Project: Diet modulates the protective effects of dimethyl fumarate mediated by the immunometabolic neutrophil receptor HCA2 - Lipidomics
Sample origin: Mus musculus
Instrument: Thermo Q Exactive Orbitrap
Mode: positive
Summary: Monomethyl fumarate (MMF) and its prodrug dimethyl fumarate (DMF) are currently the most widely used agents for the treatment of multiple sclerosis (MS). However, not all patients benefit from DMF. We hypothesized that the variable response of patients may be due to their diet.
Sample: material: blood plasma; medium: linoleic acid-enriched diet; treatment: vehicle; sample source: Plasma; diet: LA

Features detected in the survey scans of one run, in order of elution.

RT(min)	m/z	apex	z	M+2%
19.95	852.777	7.1e5	-	-
19.95	801.638	6.3e5	1	-
19.95	698.666	6.1e5	-	-
19.95	893.722	6.1e5	-	-
19.95	812.785	5.6e5	-	-
19.95	775.622	5.2e5	-	-
19.95	1514.272	4.8e5	1	-
19.95	787.605	3.8e5	-	-
19.95	1688.396	3.8e5	1	103
19.95	786.769	3.7e5	-	-
19.95	1540.290	3.6e5	-	-
19.95	623.503	3.5e5	-	-
19.95	962.792	3.1e5	1	-
19.95	782.569	2.9e5	-	-
19.95	827.654	2.8e5	-	-
19.95	963.742	2.4e5	-	-
19.95	737.584	2.3e5	-	-
20.00	996.801	4.4e6	1	-
20.00	865.668	2.2e6	1	-
20.00	1001.756	2.0e6	1	26
20.00	1676.396	1.7e6	1	-
20.00	1070.893	1.3e6	1	-
20.00	827.713	1.0e6	1	-
20.00	545.456	1.0e6	-	-
20.00	1752.428	9.5e5	1	-
20.00	886.761	6.0e5	1	-
20.00	958.785	5.0e5	1	-
20.00	1096.910	4.2e5	1	-
20.00	1542.300	4.0e5	1	-
20.00	561.487	3.9e5	-	-
20.00	1714.413	3.2e5	1	59
20.00	1672.444	2.8e5	-	-
20.00	1053.656	2.7e5	-	-
20.00	1698.464	2.3e5	-	-
20.00	761.587	2.2e5	-	-
20.00	1022.816	2.2e5	-	-
20.04	951.741	1.2e7	1	26
20.04	832.738	5.0e6	1	-
20.04	837.694	2.5e6	1	18
20.04	882.756	1.3e6	1	-
